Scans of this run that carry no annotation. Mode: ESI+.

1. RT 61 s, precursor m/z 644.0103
{"mz": [230.9243,270.9848,365.9767,390.8143,393.9698,393.9959,417.7501,448.9277,453.9916,456.0099,518.0201,582.0167,582.0813,598.7042,602.0251,602.0846,603.0298,638.0246], "abundance": [12.5,25.2,15.2,17.7,25.0,18.2,18.0,12.1,12.3,11.1,16.6,12.5,21.8,10.0,100.0,30.2,10.9,15.7]}

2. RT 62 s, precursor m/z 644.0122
{"mz": [164.9994,194.0809,234.9329,291.1364,354.0671,455.8914,455.9733,501.9849,517.9993,518.9791,542.0133,552.8208,582.0232,601.9526,602.0243,603.0446,641.0183,644.0103], "abundance": [7.0,8.2,7.6,6.3,10.2,7.0,7.1,15.8,17.3,6.9,8.7,9.0,6.4,6.3,47.0,6.8,9.0,100.0]}

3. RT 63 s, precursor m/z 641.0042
{"mz": [138.1223,194.9998,247.9856,331.9620,353.1431,424.9767,455.3987,456.0166,520.0031,537.9082,540.0177,541.0128,563.0375,601.9316,602.0193,603.0847,604.0263,641.0057], "abundance": [18.3,19.4,11.4,12.5,13.6,11.7,13.8,21.1,27.0,14.5,11.9,10.5,12.3,16.3,100.0,10.6,11.2,60.4]}

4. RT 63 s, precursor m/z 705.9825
{"mz": [175.0342,482.9294,537.9960,573.9614,575.9669,581.9885,582.0416,602.0054,622.0416,640.0045,644.0084,644.7902,645.0074,666.9975,685.9302,685.9855,703.9778,705.9734], "abundance": [10.6,13.2,14.9,10.6,10.2,10.3,11.8,24.6,13.7,10.3,70.7,9.8,14.9,11.6,9.2,13.3,8.8,100.0]}

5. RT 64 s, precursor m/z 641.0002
{"mz": [206.9692,290.0196,309.9496,320.9935,420.8456,479.9911,484.7893,488.7242,540.0228,540.9944,582.0693,602.0123,602.0538,602.1416,603.0142,631.4751,637.9673,641.0059], "abundance": [14.3,13.0,17.5,17.3,11.4,11.8,12.0,13.8,16.7,18.5,14.9,100.0,39.1,26.5,13.8,14.1,25.1,43.0]}

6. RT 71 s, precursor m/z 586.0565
{"mz": [240.9032,248.8638,248.9505,259.0253,276.8251,276.9347,290.9285,331.0605,413.9838,455.9773,476.9775,478.9514,490.9598,496.0047,557.9304,557.9849,558.0258,561.7774], "abundance": [11.6,20.4,9.2,10.0,10.6,14.7,12.7,6.1,5.3,18.0,10.0,13.1,6.5,8.4,11.6,23.5,100.0,7.6]}

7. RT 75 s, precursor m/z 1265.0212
{"mz": [241.0926,432.7499,482.9393,526.5750,550.8520,555.9526,641.7739,643.8386,643.9274,644.0130,645.0197,645.2126,646.0840,702.9259,850.7867,980.2685,1078.5697,1171.4603], "abundance": [7.0,8.5,7.3,11.5,7.4,9.6,7.3,6.2,14.7,100.0,21.6,13.9,15.4,8.9,9.1,7.3,9.2,8.0]}

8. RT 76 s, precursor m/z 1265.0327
{"mz": [458.9562,559.1183,622.0367,631.0818,637.0535,644.0147,644.1370,645.0278,661.9502,668.7411,714.8398,716.0656,904.8221,932.8687,937.5751,951.5714,1122.5187,1156.1790], "abundance": [10.3,8.2,9.2,6.6,9.0,100.0,10.5,18.9,6.8,5.1,3.9,4.4,7.8,6.7,6.0,4.8,5.6,5.9]}

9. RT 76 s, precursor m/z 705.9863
{"mz": [307.9566,359.0166,455.9872,558.6450,564.0302,574.8057,575.9413,576.8030,581.9462,582.0338,601.9595,602.0199,602.0786,622.0328,644.0037,685.9992,686.0490,690.0218], "abundance": [9.1,12.7,19.1,9.6,11.7,9.5,10.9,14.9,9.5,15.9,10.8,51.0,12.2,12.5,100.0,10.0,15.7,11.2]}

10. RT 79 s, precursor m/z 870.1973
{"mz": [192.9046,239.7958,249.0660,249.1534,250.1235,250.1528,250.8029,331.9139,362.0106,424.2286,510.0510,622.0807,644.0181,669.0389,677.9955,706.0139,763.8953,825.9189], "abundance": [7.9,5.2,11.3,100.0,6.9,22.9,5.6,5.4,8.8,6.4,6.3,6.4,7.4,5.2,6.4,5.5,5.6,7.4]}

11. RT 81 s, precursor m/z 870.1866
{"mz": [208.8577,211.0690,223.1385,249.1526,250.1649,251.0746,252.1649,262.9278,432.8011,464.2540,509.9418,529.9166,622.0312,644.0184,713.9453,722.9772,737.0275,867.0527], "abundance": [6.2,5.3,8.8,100.0,14.5,5.7,4.9,7.2,11.6,5.0,8.9,10.6,5.3,7.6,7.0,6.3,4.8,6.6]}

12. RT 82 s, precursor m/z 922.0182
{"mz": [303.8613,320.0842,512.6813,558.6349,622.0273,623.0773,644.0126,678.5762,683.6534,692.5129,695.8764,722.6155,754.6866,791.1166], "abundance": [40.4,100.0,43.1,42.2,44.1,36.7,23.9,34.9,45.9,47.7,78.9,51.4,30.3,37.6]}

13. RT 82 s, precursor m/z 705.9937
{"mz": [354.9139,436.0291,510.7457,518.9776,540.0222,562.0066,581.9570,582.0279,582.9575,599.9512,601.4583,602.0370,603.0081,621.9694,643.9785,644.0842,644.1512,645.0104], "abundance": [42.7,35.4,23.2,28.0,26.0,27.6,32.9,58.1,24.4,24.8,28.9,40.7,42.3,39.4,100.0,28.5,26.4,44.3]}

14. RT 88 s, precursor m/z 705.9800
{"mz": [156.8009,322.2075,347.9975,451.9468,533.6716,540.0380,554.7584,582.0103,582.0587,602.0233,603.0062,622.0197,644.0172,645.0178,685.9625,685.9982,704.0123,705.9852], "abundance": [16.7,11.7,15.8,11.1,10.9,11.6,11.6,29.5,12.5,41.6,14.0,12.7,63.7,34.8,14.5,27.6,12.0,100.0]}

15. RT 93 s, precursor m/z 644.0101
{"mz": [248.9407,254.9292,286.8331,354.1433,366.9386,413.9723,443.7248,455.9760,457.9976,476.0042,477.9890,524.0828,538.0369,602.0222,619.9554,621.8084,639.9626,644.0140], "abundance": [7.6,12.2,13.4,12.5,8.3,11.0,8.8,9.8,14.3,8.0,7.7,10.8,8.3,100.0,8.5,7.3,8.3,79.1]}

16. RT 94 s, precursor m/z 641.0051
{"mz": [107.0556,296.9027,306.9460,424.8167,456.9792,461.1707,473.7611,517.9940,540.0327,540.0907,582.0163,582.9954,602.0173,602.3060,602.4722,603.0266,603.0658,640.9955], "abundance": [9.8,6.9,5.3,7.8,7.2,7.8,7.8,5.3,10.5,10.1,6.5,14.6,100.0,11.4,6.2,19.5,4.9,29.7]}

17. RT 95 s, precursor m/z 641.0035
{"mz": [120.9789,254.9189,270.9822,277.9212,297.9867,338.8744,451.2337,455.9900,477.8930,477.9909,533.2979,583.7407,602.0173,603.0335,605.3088,619.9981,622.0370,641.0008], "abundance": [6.0,6.9,8.2,7.1,5.5,5.8,6.9,6.6,6.2,6.9,6.1,7.1,100.0,16.0,6.1,6.7,7.0,6.2]}

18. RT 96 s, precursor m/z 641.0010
{"mz": [311.9436,312.8146,337.9904,352.0216,373.2946,391.9590,411.9260,427.0263,439.9568,457.9492,526.8690,540.2057,582.0118,583.0298,602.0236,602.2436,602.9871,603.0280], "abundance": [13.1,11.0,18.4,14.4,12.5,19.0,9.9,12.5,5.3,16.3,18.8,10.4,20.1,12.7,100.0,7.4,26.4,21.3]}

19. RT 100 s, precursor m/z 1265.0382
{"mz": [346.7836,426.7571,515.0613,561.2225,561.6877,588.0764,644.0109,644.1107,644.7048,645.0044,646.0132,825.4785,892.6446,934.8547,944.8820,1064.2981,1162.5826,1226.4237], "abundance": [12.4,7.3,6.7,10.4,8.7,17.8,100.0,7.8,5.1,26.1,5.8,9.3,6.0,5.2,8.4,5.4,19.0,10.0]}

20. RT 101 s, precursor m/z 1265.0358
{"mz": [216.1045,307.9718,313.3484,335.2542,414.7465,418.2108,452.7693,556.8334,560.7432,622.6889,644.0088,645.0102,660.9760,971.4025,1145.6405], "abundance": [10.7,10.6,4.0,7.3,9.6,5.9,9.9,5.0,6.1,7.9,100.0,17.2,6.1,7.5,5.0]}

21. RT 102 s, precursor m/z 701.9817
{"mz": [351.8897,490.0276,520.0005,543.8882,552.7808,575.9471,582.0100,602.0308,617.9584,644.0165,644.9961,666.9780,685.9584,690.9876,694.9714], "abundance": [7.7,18.0,16.8,9.5,14.3,11.9,11.1,5.5,11.1,100.0,28.5,11.3,12.3,14.3,10.3]}

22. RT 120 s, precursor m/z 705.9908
{"mz": [303.9493,350.1304,398.0155,458.0269,479.0059,491.8714,518.0015,535.9524,582.0148,602.0177,603.0541,609.3702,618.9625,634.1826,644.0040,646.0331,647.2164,705.9812], "abundance": [17.3,11.7,11.7,17.0,14.3,11.9,14.9,13.1,14.9,83.2,18.8,13.1,12.4,15.7,100.0,24.8,10.6,79.5]}

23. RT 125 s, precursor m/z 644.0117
{"mz": [244.9297,290.9517,435.9851,460.9899,538.0474,540.0244,542.0011,561.9693,582.0235,582.0672,583.0270,602.0163,602.9863,603.0444,604.0049,617.9664,619.9811,644.0104], "abundance": [8.9,8.4,8.4,9.4,10.5,11.0,15.7,10.6,11.0,9.9,9.2,70.7,8.7,10.5,15.1,8.9,12.0,100.0]}

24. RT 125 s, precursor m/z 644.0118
{"mz": [203.9580,311.9585,327.9866,373.9576,393.9639,517.9810,518.0115,537.9878,540.0139,562.0025,582.0251,601.0020,602.0234,603.0323,633.5497,641.0170,641.9312,644.0098], "abundance": [10.1,9.3,9.5,12.8,7.1,9.0,10.7,8.2,15.5,11.4,12.8,7.7,100.0,22.6,9.5,7.9,8.7,85.9]}

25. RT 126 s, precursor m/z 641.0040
{"mz": [193.0410,279.9883,360.9179,372.8524,394.9750,414.9033,444.8286,462.8196,477.9847,540.0321,560.9976,562.0167,581.0951,582.0317,602.0247,603.0215,630.9851,641.0049], "abundance": [6.1,15.2,5.6,9.4,7.6,9.6,10.2,6.3,6.4,8.0,12.9,8.3,5.9,16.1,100.0,11.2,7.4,35.1]}

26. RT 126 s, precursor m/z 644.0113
{"mz": [227.9921,259.9709,270.9675,369.8333,372.9591,455.9683,476.0070,518.0117,518.9918,519.9567,547.3649,549.2941,602.0197,603.0270,604.0176,630.9877,640.0040,644.0135], "abundance": [9.4,8.6,10.0,11.3,8.6,13.4,7.7,14.0,8.6,7.8,9.3,8.1,76.5,21.4,10.1,10.7,11.4,100.0]}

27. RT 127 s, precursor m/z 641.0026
{"mz": [272.9149,405.7914,478.0026,504.7617,539.9328,540.0144,568.7883,582.0179,601.9180,602.0125,602.1285,602.1765,602.9848,603.1365,603.1752,619.9947,621.8858,637.9136], "abundance": [10.4,7.8,8.7,12.1,8.9,8.9,10.2,21.0,20.4,100.0,29.8,13.9,16.0,9.8,9.3,8.3,8.1,9.0]}

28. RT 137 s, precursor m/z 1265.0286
{"mz": [176.0704,370.8242,586.6907,599.6282,609.2819,623.9857,644.0040,644.0850,645.0098,645.9984,646.7565,707.9959,727.8916,869.1913,936.4250,945.3274,994.6703,1135.8502], "abundance": [10.1,9.7,4.3,7.6,7.2,11.3,100.0,9.0,22.2,5.7,5.4,9.9,6.4,10.4,5.2,9.5,4.8,5.7]}

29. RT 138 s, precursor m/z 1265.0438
{"mz": [246.9753,521.6736,583.8669,600.8190,622.8698,628.0397,644.0142,645.0200,646.0115,850.7832,884.9647,927.3114,956.8815,996.5698,1051.6447,1110.7151,1123.1213], "abundance": [6.9,7.9,6.6,9.0,11.6,3.3,100.0,15.8,8.8,7.0,4.1,6.7,4.8,6.5,8.3,9.3,10.4]}

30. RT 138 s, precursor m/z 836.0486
{"mz": [208.9493,211.0485,215.0226,216.0261,217.0213,225.0542,290.0170,437.8596,476.1753,584.9473,617.9031,622.0388,639.9600,644.0221,658.9723,659.0625,705.9594,713.9392], "abundance": [3.6,6.3,100.0,15.4,15.0,3.8,6.0,3.8,4.0,3.8,4.3,4.9,4.1,7.9,5.3,5.4,4.0,5.0]}

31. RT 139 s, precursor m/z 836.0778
{"mz": [147.9585,167.0462,211.0893,215.0108,215.0536,215.9723,217.0102,217.0681,232.9015,337.1140,578.2365,593.8583,639.8621,693.9695,706.9851,707.0609,713.9858,817.1064], "abundance": [9.4,11.7,11.1,94.3,100.0,11.4,21.0,13.5,9.6,8.3,11.6,8.2,8.7,8.2,8.2,15.0,9.3,8.5]}

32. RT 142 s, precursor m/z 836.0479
{"mz": [126.0054,146.0119,196.8736,214.9226,215.0298,215.9895,216.0178,217.0232,218.0442,250.9552,398.0614,430.6820,644.0004,645.0199,645.5848,698.0278,711.8688,714.8543], "abundance": [5.8,5.7,5.2,6.4,100.0,13.5,12.9,26.7,5.1,5.7,6.3,5.4,6.7,6.8,5.4,5.4,5.4,7.6]}

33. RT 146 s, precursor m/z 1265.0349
{"mz": [330.9509,507.1690,531.4205,541.7625,556.3613,565.7737,587.7426,622.0199,635.7102,644.0283,644.9470,644.9958,645.0466,966.7073,1040.4570,1160.7488,1171.3993,1260.7715], "abundance": [8.4,7.3,7.9,7.9,7.9,7.8,7.2,15.4,12.9,100.0,19.1,17.8,7.8,6.3,6.7,8.5,7.6,7.0]}

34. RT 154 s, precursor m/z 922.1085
{"mz": [225.9172,301.0222,301.0712,302.0761,303.0868,319.0793,325.0800,341.9339,356.0104,418.7584,453.0226,453.9662,454.0095,486.8099,539.8286,621.9976,644.0251,855.0615], "abundance": [4.6,7.0,100.0,18.2,6.1,7.3,8.7,5.4,5.1,5.3,5.4,6.4,7.1,4.8,9.9,8.8,5.4,6.8]}

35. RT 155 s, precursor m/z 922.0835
{"mz": [133.9668,146.0712,209.0140,226.0148,228.8957,300.8731,301.0658,301.1634,302.0462,302.0736,302.1160,381.0599,517.0565,530.9749,539.9269,634.9813,644.0659,695.9539], "abundance": [11.8,10.6,9.0,6.8,9.7,7.5,100.0,8.4,15.2,15.4,11.6,7.4,6.8,8.8,14.3,13.1,6.8,8.5]}

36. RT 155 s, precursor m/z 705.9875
{"mz": [275.9805,289.2347,459.0223,497.9963,520.0029,554.2925,585.9244,602.0345,602.2918,603.0385,623.1830,639.9949,644.0215,645.0331,645.9553,658.0467,660.0246,686.0125], "abundance": [16.0,12.1,12.3,14.0,13.8,14.2,12.1,40.0,16.6,24.6,14.6,14.6,100.0,35.5,13.3,14.0,12.7,17.9]}

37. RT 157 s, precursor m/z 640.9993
{"mz": [150.0618,374.8633,394.9086,416.9576,438.8007,501.9907,517.9758,531.8871,535.2142,537.9131,601.9750,602.0247,602.8398,603.0146,603.0811,617.9842,622.0512,640.9968], "abundance": [8.4,6.8,6.5,6.5,5.9,8.7,8.9,6.5,6.2,5.5,22.4,100.0,5.8,9.9,8.9,5.5,8.2,10.1]}

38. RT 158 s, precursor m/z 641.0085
{"mz": [286.8178,320.9905,349.0227,379.3767,390.8382,438.0145,456.0426,517.0138,521.0753,532.9662,540.0535,583.0189,602.0428,602.2149,603.0458,622.0238,631.0263,635.5367], "abundance": [15.0,18.4,30.0,15.0,19.9,15.0,23.9,20.5,16.1,24.5,15.3,21.6,100.0,15.8,55.0,18.2,24.2,15.6]}

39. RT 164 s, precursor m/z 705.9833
{"mz": [226.9642,247.9545,332.9376,358.9464,447.1440,458.0606,568.0277,582.0172,602.0262,603.0366,622.0364,623.0417,644.0061,645.0213,666.9731,670.0203,685.9817,686.0220], "abundance": [15.2,12.2,14.0,16.4,14.4,13.2,13.2,20.0,42.7,17.0,13.8,12.8,100.0,14.0,12.6,13.2,16.4,13.0]}

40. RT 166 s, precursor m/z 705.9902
{"mz": [278.0621,340.2128,381.8620,398.0490,462.7430,477.9929,553.9726,601.9574,602.0327,622.0358,643.8773,643.9938,644.0387,644.1927,644.9984,645.0820,685.9760,686.9327], "abundance": [13.4,17.3,15.3,14.3,12.6,13.4,14.3,21.4,19.3,17.5,15.5,67.2,100.0,22.2,14.0,11.8,11.4,11.4]}

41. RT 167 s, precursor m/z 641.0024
{"mz": [120.9745,183.9956,231.0752,307.0678,393.9262,438.9852,455.9852,517.9885,540.0226,540.9838,561.9379,582.0289,602.0168,603.0217,611.9254,623.0526,631.4825,641.0064], "abundance": [8.6,9.0,5.7,6.1,5.4,7.3,7.0,6.1,7.7,10.8,13.0,6.9,100.0,10.9,9.2,6.3,6.7,23.2]}

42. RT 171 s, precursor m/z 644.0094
{"mz": [192.8469,247.9346,287.9435,369.9767,394.1407,473.2769,489.8062,495.9475,518.0129,538.0241,561.9807,583.0302,602.0259,603.0268,619.9659,640.0062,640.9832,644.0162], "abundance": [12.6,13.7,13.8,14.0,14.9,15.8,12.9,12.1,18.8,12.1,16.7,12.6,100.0,24.4,30.5,16.8,20.2,93.3]}

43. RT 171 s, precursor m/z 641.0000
{"mz": [245.0694,248.9691,286.1519,413.8766,455.9667,456.9915,501.0334,537.9776,539.9980,562.0153,563.0784,581.9755,602.0242,603.0036,603.0610,603.1104,622.0203,638.1046], "abundance": [4.0,7.8,5.1,5.3,6.9,4.5,4.3,5.5,6.6,4.4,4.0,7.6,100.0,9.3,13.6,3.9,4.3,4.7]}

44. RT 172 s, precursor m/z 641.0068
{"mz": [147.1496,290.9681,358.9857,456.0224,499.9879,518.0094,519.0020,519.9818,537.9902,540.0102,540.0507,582.0116,582.0840,597.9738,602.0185,603.0504,619.9984,622.9824], "abundance": [7.3,12.3,8.6,8.1,7.7,12.6,10.1,7.3,13.8,12.2,8.1,16.4,12.5,7.2,100.0,12.7,9.5,7.8]}

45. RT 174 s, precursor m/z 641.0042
{"mz": [248.9657,455.9516,482.8126,539.9836,581.1882,581.9460,582.0288,582.0629,601.8999,601.9641,602.0164,602.1647,602.9938,603.0330,603.0877,622.0572,637.9279,640.9952], "abundance": [13.9,8.6,11.4,10.5,11.9,9.3,11.9,16.5,12.8,24.2,100.0,8.8,12.6,17.1,11.8,9.9,9.5,10.8]}

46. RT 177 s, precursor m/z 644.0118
{"mz": [156.0697,186.9498,225.9892,299.9808,312.9993,330.0309,461.9724,517.9823,520.0013,542.0068,582.0112,597.9594,602.0164,603.0209,617.9459,620.9623,621.9691,639.9883], "abundance": [25.6,20.8,17.8,18.6,16.8,15.4,15.8,22.0,16.8,18.8,38.6,27.0,100.0,44.6,18.2,24.6,18.4,22.6]}

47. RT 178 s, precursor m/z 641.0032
{"mz": [136.9252,163.8137,289.9781,307.9570,333.9480,393.9812,435.9717,458.0479,518.1234,522.5103,539.0048,541.9855,558.0115,582.0104,602.0262,603.0353,638.0010,640.9983], "abundance": [4.7,3.7,6.4,4.0,5.5,4.4,4.2,3.9,7.3,4.6,3.8,3.8,4.4,3.7,100.0,20.3,4.9,13.2]}

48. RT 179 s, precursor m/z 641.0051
{"mz": [209.1052,267.1074,269.1272,393.7921,394.9640,397.0620,439.2351,517.8533,517.9962,540.0168,554.8132,581.9380,585.2067,597.9342,600.5625,602.0201,603.0253,603.0636], "abundance": [4.4,11.1,7.6,5.1,4.5,10.1,4.7,4.3,4.6,5.0,5.8,5.6,4.2,6.0,5.1,100.0,4.3,4.3]}

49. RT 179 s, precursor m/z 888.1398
{"mz": [222.8966,239.1332,267.1090,268.1168,316.7840,319.0849,345.0533,394.9355,404.8509,408.1374,493.9917,536.9005,602.0186,644.0121,645.0210,695.9550,705.9941,713.9854], "abundance": [7.7,8.3,75.5,24.1,8.6,12.0,10.5,7.6,9.0,7.9,8.1,9.7,7.9,100.0,8.5,10.0,10.5,8.3]}

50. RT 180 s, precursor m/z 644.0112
{"mz": [103.9899,274.9352,351.9462,415.9720,417.7333,466.2031,519.9663,521.9907,539.9676,562.0112,581.9807,602.0198,602.1571,603.0176,619.9524,638.0192,639.9802,644.0175], "abundance": [17.8,16.5,13.9,13.1,14.2,16.5,13.6,13.4,15.4,29.5,17.0,100.0,13.6,14.2,28.0,14.7,14.7,55.5]}

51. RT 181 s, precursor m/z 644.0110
{"mz": [228.9680,292.9316,297.9935,302.9281,330.9914,402.9945,447.0124,455.9796,539.9991,581.9986,591.2975,600.9921,602.0175,603.0230,637.9737,639.9109,639.9696,644.0081], "abundance": [8.5,8.4,15.2,12.3,9.8,11.7,13.1,10.0,11.2,9.9,9.2,10.9,100.0,31.4,9.8,8.7,14.0,83.4]}

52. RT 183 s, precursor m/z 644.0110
{"mz": [184.1326,191.9468,272.9235,308.9578,341.8686,364.0701,371.9823,435.9732,478.9597,518.0243,540.0125,562.0060,582.0203,601.3564,602.0164,602.9927,639.9805,641.0101], "abundance": [14.7,14.5,15.2,14.9,12.4,15.0,12.7,31.2,16.5,24.6,12.7,18.9,50.8,12.2,100.0,13.3,14.0,13.3]}

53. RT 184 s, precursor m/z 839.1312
{"mz": [145.8509,148.8922,218.1104,219.1069,271.1313,374.8153,406.7711,418.8576,440.2376,526.8131,596.7744,601.9760,623.0131,644.0023,644.9936,645.9406,679.8152,713.9875], "abundance": [2.4,6.2,100.0,16.8,5.3,4.5,3.3,3.1,3.8,2.9,5.1,6.5,4.9,12.2,5.2,5.1,3.5,5.9]}

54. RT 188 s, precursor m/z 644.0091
{"mz": [162.9109,298.1484,352.0205,409.9029,540.0797,542.0079,561.9565,561.9830,563.0386,602.0106,602.0486,602.9653,603.0029,619.9040,619.9649,622.0275,639.9578,644.0047], "abundance": [13.5,12.0,11.3,11.4,15.7,14.1,13.0,14.7,12.6,100.0,73.0,16.6,35.3,17.2,13.9,14.7,14.8,82.7]}

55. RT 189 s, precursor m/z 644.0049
{"mz": [100.9501,212.9073,245.9823,311.0086,365.6896,435.9776,518.0135,519.9997,542.0104,550.0356,581.5667,582.0118,602.0414,603.0251,603.0757,619.9479,639.9073,641.0238], "abundance": [13.9,16.4,14.8,16.3,17.3,13.9,31.5,14.8,14.4,14.6,14.4,31.2,100.0,18.1,18.8,16.6,15.1,13.9]}

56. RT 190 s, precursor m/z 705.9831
{"mz": [307.9779,372.6605,383.9808,408.9434,482.7506,524.7855,601.9812,602.0228,603.0533,621.8116,643.9288,643.9990,644.1438,644.7661,644.9686,645.0370,645.9888,705.9789], "abundance": [9.7,8.6,7.6,5.7,9.3,5.5,8.7,7.7,6.5,6.5,28.1,100.0,10.9,9.4,10.5,33.1,7.3,42.2]}

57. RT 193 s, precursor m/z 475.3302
{"mz": [119.0705,139.0954,178.8932,193.9431,210.0997,220.1145,228.9356,239.0155,240.9030,256.9831,294.8589,299.0714,309.0415,309.1353,331.1822,442.6847,457.2598,473.3547], "abundance": [100.0,96.1,66.6,79.4,80.4,96.1,99.0,47.0,99.0,85.3,72.6,41.2,49.0,35.3,67.6,44.1,53.9,68.6]}

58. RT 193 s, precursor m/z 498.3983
{"mz": [100.1000,182.1352,186.8658,209.1228,209.1742,210.1263,211.1250,226.2106,336.1862,336.2465,417.3143,435.3124,453.1661,453.3306,454.2815,454.3356,454.3889,455.2528], "abundance": [15.9,16.3,11.3,22.9,17.0,40.4,12.5,23.4,15.8,13.3,12.2,14.1,15.0,100.0,12.7,25.0,15.0,12.5]}

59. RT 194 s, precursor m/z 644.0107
{"mz": [247.9190,310.8904,384.1195,427.9941,455.9738,477.9887,479.9787,517.9969,540.0158,548.2489,582.0430,602.0263,603.0229,604.0008,619.9729,620.9662,639.9728,644.0121], "abundance": [6.9,7.7,6.7,8.4,8.8,7.1,6.6,14.7,7.9,7.3,9.6,100.0,8.0,8.3,7.8,8.7,16.7,71.5]}

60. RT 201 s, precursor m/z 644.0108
{"mz": [167.9470,435.9760,457.9807,462.8110,478.0030,518.0206,522.0117,537.9907,582.0130,599.9038,599.9586,601.9609,602.0279,619.9586,620.9745,639.9717,640.9912,644.0079], "abundance": [12.2,9.0,7.3,7.1,9.4,10.2,7.4,9.1,11.9,8.5,13.7,13.6,99.2,14.3,9.4,18.7,9.8,100.0]}

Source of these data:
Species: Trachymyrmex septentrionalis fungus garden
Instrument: maXis
Latitude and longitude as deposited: 34.39 N, 79.00 W
Extract: dichloromethane-methanol 2:1
Material: fungus garden
Method: reverse phase C18, ESI positive, maXis Q-TOF
Study: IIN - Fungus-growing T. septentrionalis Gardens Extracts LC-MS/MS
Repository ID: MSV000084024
